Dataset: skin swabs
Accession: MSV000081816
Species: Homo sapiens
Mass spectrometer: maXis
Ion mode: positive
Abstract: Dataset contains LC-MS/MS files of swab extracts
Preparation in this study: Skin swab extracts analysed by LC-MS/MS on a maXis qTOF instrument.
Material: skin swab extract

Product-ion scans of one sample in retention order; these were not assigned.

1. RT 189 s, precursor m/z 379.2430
362.224 999
133.088 827
89.060 564
177.112 559
362.720 453
199.125 288
265.163 286
370.734 281
254.139 195
371.236 172
102.068 170
134.090 136
221.142 134
210.114 123
130.080 118
211.097 117
103.035 113
199.098 112
351.202 112
340.840 111
131.070 110
373.215 109
363.218 108
135.150 99
348.144 92
90.064 89
171.099 89
314.076 89
115.957 87
212.109 87
269.162 86
343.164 86
243.155 84
279.031 84
331.184 84
377.156 84

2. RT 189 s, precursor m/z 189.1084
171.101 999
125.091 501
189.111 375
172.038 222
160.083 169
144.989 149
97.097 112

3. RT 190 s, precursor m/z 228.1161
228.119 999
163.938 110
186.956 91
113.968 71
191.903 37

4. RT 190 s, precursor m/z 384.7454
177.116 999
89.060 806
133.085 762
88.046 712
221.126 706
365.225 662
377.715 637
369.222 624
180.145 581
251.151 524
375.225 518
275.915 506
368.245 481
228.135 468
265.123 443
300.140 418
325.217 418
159.057 393
177.994 356
103.033 350
360.067 331
353.207 294
263.138 287
378.223 156

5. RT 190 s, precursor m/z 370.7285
133.085 999
89.058 986
103.039 808
177.109 366
335.147 318
146.090 298
221.136 291
210.112 283
207.127 234
362.726 230
205.117 219
289.193 215
307.988 197
235.149 195
175.081 193
309.186 191
195.107 180
191.091 177
309.133 177
329.125 175
87.041 166
341.214 166
351.173 166
155.091 164
131.075 160
328.946 153
275.149 149
326.185 149
232.010 147
270.122 136
127.087 125
301.152 123
368.220 112
191.141 110
261.812 110
175.140 107

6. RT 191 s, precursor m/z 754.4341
754.441 999
740.099 183
737.421 143
426.231 124
738.491 121
119.072 118
133.079 114
469.174 113
263.155 112
389.239 112
209.109 111
752.358 107
722.313 106
343.031 105
398.153 102
470.316 102
279.143 98
365.133 96
721.360 95
440.679 92
666.359 92
191.086 91
337.207 91
751.321 91
425.241 90
500.221 90
508.927 86
519.046 85
534.921 80
630.088 80
265.157 78
316.967 76
480.213 76
103.038 75
287.097 75
318.994 72

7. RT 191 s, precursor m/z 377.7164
376.199 999
177.111 836
133.084 549
213.109 330
308.203 330
303.184 300
134.095 290
253.199 286
221.122 263
301.216 263
202.101 243
244.174 240
241.154 236
273.145 230
131.075 216
375.202 213
324.102 206
305.229 203
337.112 190
103.056 180
185.089 166
222.953 166
277.173 166
356.005 156
268.828 146
251.197 123
276.121 123
103.039 77
348.294 77
316.173 67

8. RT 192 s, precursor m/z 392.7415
133.086 999
89.059 723
221.137 590
177.107 469
384.235 387
265.162 176
384.727 154
155.096 143
391.181 112
362.227 108
134.088 104
311.168 100
243.147 82
309.185 76
155.970 70
199.122 67
327.222 67
87.042 63
161.116 63
287.177 62
352.176 61
307.129 59
229.142 53
178.107 51
239.144 51
317.699 50
385.232 50
173.058 49
210.113 48
355.127 47
309.153 46

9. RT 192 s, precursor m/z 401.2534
384.234 999
89.059 491
177.110 480
133.083 425
384.734 350
392.749 259
221.136 242
395.225 204
188.103 125
155.104 111
393.749 110
243.154 105
134.088 104
265.163 95
393.252 92
199.129 86
102.066 82
309.188 75
383.260 66
385.233 63
381.205 56
210.123 55
383.237 54
390.741 53
395.727 48
243.128 45
254.139 45
140.071 44
222.128 44
87.042 44
393.225 44
232.129 42
351.181 41

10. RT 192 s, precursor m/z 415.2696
89.057 999
228.117 858
133.083 776
351.207 652
123.084 617
221.144 611
392.176 546
406.788 523
218.137 517
95.048 511
331.070 511
354.240 482
244.084 470
260.171 447
188.101 423
271.164 388
309.212 376
336.211 370
408.096 364
187.085 359
403.128 335
255.167 323
405.680 311
222.142 300
372.976 300
398.249 300
220.162 282
307.151 282
331.210 241
406.974 241

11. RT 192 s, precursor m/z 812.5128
133.082 999
228.129 952
445.120 598
760.286 586
767.448 557
577.334 534
89.057 517
611.375 470
284.166 459
369.227 459
312.044 447
334.933 430
512.220 430
115.077 424
269.136 424
282.838 418
758.272 406
422.166 377
588.867 372
279.162 360
628.267 360
644.634 354
131.076 348
497.292 348
758.953 348
807.464 337
134.085 325
630.396 325
301.083 319
591.060 319
312.224 314
763.323 314
177.121 296
721.207 296
309.203 290
391.176 290

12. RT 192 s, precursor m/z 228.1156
228.117 999
205.965 141
181.125 116
145.925 87
143.120 38

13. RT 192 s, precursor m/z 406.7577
405.244 999
133.085 469
177.109 447
89.059 336
395.737 109
405.202 102
232.130 98
349.169 96
145.096 89
221.134 81
295.165 79
130.094 71
131.069 70
354.651 70
201.109 68
210.111 65
331.180 60
331.769 59
226.073 58
265.148 55
394.223 55
257.143 54
283.168 53
353.219 51
254.131 43
309.185 42

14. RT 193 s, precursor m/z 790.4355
786.495 999
178.113 684
351.144 638
787.940 638
254.152 631
762.737 552
590.393 532
787.495 526
355.272 506
533.328 473
675.185 473
625.118 440
283.079 427
542.082 427
684.084 427
703.397 421
147.092 414
346.190 408
185.073 401
673.386 401
516.325 394
633.303 388
750.313 388
638.884 381
447.004 375
575.130 375
549.207 355
751.276 355
787.163 355
257.138 342
287.143 342
757.367 342
674.031 329
400.138 322
530.290 322
380.223 309

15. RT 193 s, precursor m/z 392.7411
177.109 999
89.060 636
133.085 619
103.039 478
199.124 387
131.067 385
178.113 378
391.206 232
315.157 213
179.122 208
272.140 196
254.140 185
199.201 176
362.215 174
371.230 174
191.094 166
95.050 162
198.087 155
358.115 147
155.098 145
227.179 142
342.041 142
117.088 140
173.079 140
239.148 140
219.120 136
309.176 130
195.067 128
125.032 115
377.238 108
217.109 106
374.067 106
374.339 102
390.183 98

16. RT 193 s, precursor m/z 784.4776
133.087 999
131.067 429
177.113 417
693.557 341
767.464 329
501.175 314
781.436 309
121.099 288
596.085 282
201.122 279
750.190 264
134.089 256
149.095 256
246.074 244
754.370 223
289.202 215
353.218 209
429.252 200
671.351 200
595.875 194
718.116 194
219.120 182
457.200 179
489.030 173
514.928 173
782.354 167
253.148 165
438.997 165
463.278 165
374.238 162
204.124 156
782.437 150
392.153 144
494.697 144
492.867 141
528.939 141

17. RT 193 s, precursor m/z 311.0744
311.079 999
218.024 457
170.053 363
205.045 149
309.141 137
101.044 136
247.141 125
251.117 120
139.040 116
217.123 113
275.090 108
174.096 104
146.113 103
155.066 103
291.129 98
271.918 95
236.030 86
292.125 86
309.273 83
239.123 77
254.999 77
257.158 77
265.147 69
199.062 60
154.196 31
251.221 27
295.152 23

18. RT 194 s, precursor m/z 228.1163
213.115 999
145.916 892
188.961 868
211.097 868
109.104 761

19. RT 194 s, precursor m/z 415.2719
413.207 999
89.058 695
413.706 530
363.179 331
177.111 282
228.115 277
225.098 220
269.152 214
155.103 205
407.776 195
156.055 193
410.198 181
401.174 173
176.109 164
211.167 162
336.279 154
351.216 154
288.174 146
307.178 142
365.042 142
293.124 140
335.178 136
344.194 134
228.167 132
397.238 127
147.057 125
265.172 123
295.198 121
392.088 109
133.116 107
301.128 107
191.084 99
271.050 99
341.206 95

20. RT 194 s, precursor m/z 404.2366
193.048 999
89.059 377
387.161 325
177.107 244
395.227 214
194.057 157
232.123 141
388.175 126
237.066 119
199.127 114
133.082 102
196.088 95
370.179 93
147.058 90
279.136 87
384.262 87
207.130 84
393.242 84
254.140 82
390.173 81
395.731 76
141.050 75
217.107 75
185.097 73
278.179 73
178.048 70
346.186 69
163.074 67
221.135 66
385.177 66
386.282 64
402.153 63
358.788 58
370.231 58
188.120 53
349.175 53

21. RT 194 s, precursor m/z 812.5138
812.525 999
228.119 470
774.026 443
806.017 424
723.428 397
478.293 330
680.355 327
749.693 319
249.046 284
159.074 276
366.245 268
702.448 268
646.176 264
345.222 260
609.078 257
221.139 253
395.214 253
506.125 253
419.161 245
597.026 245
391.115 241
133.081 233
711.381 233
322.127 225
388.956 222
535.793 222
301.072 218
551.338 218
141.066 214
380.948 214
363.138 210
573.128 210
75.027 190
365.122 190
488.021 190
810.245 190

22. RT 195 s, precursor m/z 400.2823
383.260 999
384.265 366
400.288 272
176.065 235
291.951 233
229.129 226
133.084 213
249.173 207
90.062 196
324.880 192
147.061 189
127.050 185
191.128 176
321.229 176
189.105 174
252.055 168
205.141 165
103.046 159
311.054 159
386.198 159
210.847 157
317.169 152
173.939 146
258.139 141
314.127 141
360.200 141
312.205 139
392.743 137
177.113 133
89.057 120
286.158 109
238.052 98
185.237 89
235.122 89
236.122 87
228.112 83

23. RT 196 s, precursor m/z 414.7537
177.110 999
133.084 912
221.137 824
89.059 676
397.237 231
199.123 202
243.153 190
147.108 171
117.056 154
300.192 147
305.160 147
283.178 144
406.741 143
394.132 135
227.053 131
406.246 131
212.144 130
392.751 128
372.250 126
189.122 124
353.217 123
130.084 117
177.142 113
284.180 113
228.122 109
327.066 109
176.100 107
217.067 107
113.056 106
210.109 106
267.140 100
155.102 95
230.151 90

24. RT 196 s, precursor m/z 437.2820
177.112 999
133.084 874
89.058 630
135.086 606
254.135 589
279.137 583
222.144 571
435.710 547
435.222 541
395.851 523
219.121 518
198.891 511
175.097 500
117.086 488
153.088 482
417.210 470
409.232 446
103.072 434
181.096 434
213.923 434
398.996 434
131.070 404
355.239 392
327.206 387
187.114 380
287.234 380
201.110 375
206.144 369
99.044 345
188.123 345
411.212 345
417.173 339
228.125 297
141.089 291
367.209 291

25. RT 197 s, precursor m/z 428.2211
133.085 999
177.111 739
90.061 473
283.179 332
289.178 326
351.196 326
140.070 323
166.088 323
349.176 320
89.058 304
113.060 301
151.098 282
226.125 282
251.144 272
147.063 269
425.724 266
148.102 260
382.957 257
175.095 241
265.168 229
373.210 229
268.082 225
285.145 225
295.036 225
269.132 219
381.255 219
134.090 216
207.148 210
309.227 210
101.062 207
191.122 207
310.191 207
306.122 200
410.278 197
263.183 194
254.142 191

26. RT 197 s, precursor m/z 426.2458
133.084 999
103.035 426
210.119 350
144.108 260
417.741 254
177.142 190
166.091 189
207.122 185
217.104 185
147.104 175
406.754 173
417.237 173
90.064 172
173.081 166
355.224 164
177.105 160
165.087 153
294.187 147
258.119 145
331.169 145
276.146 143
202.126 138
380.276 138
232.128 136
351.181 136
353.223 136
335.154 134
343.949 134
280.154 132
364.070 132
424.713 132
337.193 130
308.184 128
333.166 126

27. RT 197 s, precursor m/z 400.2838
383.262 999
384.263 360
385.268 278
367.028 261
244.168 250
337.158 245
89.057 239
249.166 231
148.107 228
337.222 228
345.094 228
126.086 215
219.132 212
105.087 204
365.243 195
101.062 193
400.280 193
359.677 184
103.036 179
398.212 171
156.959 168
286.154 162
382.254 160
255.175 157
299.046 157
327.162 157
384.311 154
247.218 149
259.085 149
133.084 146
273.125 110
272.171 102
220.793 88
398.132 85
284.983 74
228.111 72

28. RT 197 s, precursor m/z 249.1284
203.127 999
115.074 658
157.121 395
204.133 222
185.115 198
206.134 113
129.128 106
131.071 87
115.102 86
101.060 81
208.109 69
145.102 65
172.092 62
217.082 57
186.117 54
244.152 50

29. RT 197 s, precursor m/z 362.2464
326.234 999
251.202 361
308.243 152
343.181 140
123.118 122
156.097 116
132.086 113
159.118 112
345.240 112
125.100 108
252.202 105
315.071 105
344.249 105
227.192 104
342.049 101
107.084 97
359.308 89
311.172 88
272.066 83
309.206 83
343.052 80
241.077 79
234.187 76
245.152 75
307.967 64
255.116 59
233.191 50
326.341 49
309.088 43
344.356 43

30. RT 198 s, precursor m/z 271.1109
271.114 999
235.130 65
233.154 53
168.150 51
234.160 45
189.044 39
243.077 37
269.214 35
255.228 33
98.104 33
253.140 27
230.990 21
108.084 13

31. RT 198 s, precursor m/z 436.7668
133.085 999
89.060 866
177.112 581
221.138 369
309.189 210
428.263 155
265.164 153
199.124 148
435.221 121
428.758 116
188.102 110
134.089 102
436.770 95
102.069 94
178.114 92
146.094 90
239.149 87
155.115 82
195.119 76
243.152 72
353.216 68
90.060 62
222.138 60
106.026 57
395.225 55
283.176 53
327.199 51
130.087 48

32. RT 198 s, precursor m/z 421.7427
420.225 999
133.084 913
419.225 748
165.080 268
101.060 232
409.026 205
302.015 203
215.126 198
331.187 196
217.100 189
385.001 182
362.219 172
412.742 172
276.059 165
361.217 163
267.185 160
273.124 141
289.057 136
338.072 134
364.140 134
355.219 129
103.038 127
121.083 120
298.069 115
175.096 79
189.037 74
340.316 72

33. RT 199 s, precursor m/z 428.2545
133.085 999
89.060 871
177.112 848
239.151 361
221.133 349
124.079 302
243.151 284
131.067 250
265.160 250
147.101 218
103.072 169
164.075 166
155.102 165
267.181 161
199.123 157
208.139 144
102.068 140
80.054 137
146.094 135
190.126 129
303.190 115
145.122 113
90.061 112
117.091 107
179.120 106
309.192 102
350.876 102
175.135 101
351.193 95
415.284 94
421.741 94
351.243 93
205.137 89
192.105 84
417.751 82
351.076 81

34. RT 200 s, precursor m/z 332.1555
119.090 999
259.096 885
317.304 819
125.133 778
313.165 737
140.065 590
181.081 573
285.052 573
330.266 549
179.066 541
141.035 532
169.088 532
165.933 475
226.829 459
257.110 442
273.172 426
293.130 409
289.169 401
330.198 352
332.152 319
243.157 246

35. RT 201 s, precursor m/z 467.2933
133.086 999
458.786 564
89.060 429
177.111 388
461.261 359
450.271 319
144.077 165
221.138 163
232.127 123
451.275 114
459.285 112
467.293 112
175.094 112
461.764 105
287.173 89
117.088 81
353.216 80
124.080 73
459.783 73
309.186 66
276.153 64
219.119 64
252.156 59
261.124 58
397.240 53
239.152 52
436.791 52
298.166 51
460.302 51
464.260 43

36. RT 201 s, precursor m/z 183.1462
141.958 999
156.137 950
183.149 656
161.096 273
143.087 228
157.139 186
177.977 177
159.964 131
98.970 126
97.054 118

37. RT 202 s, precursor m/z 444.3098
133.083 999
427.289 995
444.312 799
442.294 467
147.100 454
231.097 428
237.106 419
212.070 393
402.078 393
103.040 380
191.132 375
352.254 371
211.062 353
311.157 336
345.130 336
205.138 319
365.002 275
333.128 270
221.137 262
101.058 257
103.076 253
235.164 253
213.105 244
249.166 227
89.058 222
238.138 214
427.348 214
351.197 196
428.281 196
307.200 192
351.239 188
347.172 183
305.152 157
250.134 153

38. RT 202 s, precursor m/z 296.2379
251.183 999
165.023 255
191.051 255
274.974 226
231.154 217
279.236 207
215.897 202
186.114 200
203.145 192
206.882 188
167.072 178
259.153 173
185.115 152
215.064 152
129.044 149
133.089 147
257.272 142
218.132 103
250.150 87

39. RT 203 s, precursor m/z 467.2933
133.086 999
89.059 822
103.040 763
461.262 683
175.094 578
235.157 502
464.216 464
458.795 406
464.256 357
217.081 346
131.069 322
298.172 322
206.137 314
87.041 299
221.151 299
420.276 290
450.274 282
242.049 276
207.144 261
252.161 258
262.169 253
199.119 250
103.075 247
312.071 247
217.112 244
77.057 235
289.160 235
401.019 235
450.772 229
270.123 226
253.123 224
465.286 224
136.068 221
237.084 215
383.733 209
437.785 209

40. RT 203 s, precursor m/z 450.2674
177.111 999
133.084 705
199.062 638
399.481 610
165.076 538
209.138 522
87.048 511
290.145 500
448.236 494
397.245 477
287.003 472
237.130 466
175.093 461
447.178 461
264.146 455
423.311 455
141.957 438
142.161 438
257.124 438
193.052 422
264.107 422
89.061 400
261.101 388
389.253 388
101.062 383
371.217 383
279.108 372
245.147 366
349.205 355
251.157 344
342.099 339
331.138 333
239.147 305
410.258 294
448.198 294
277.094 289
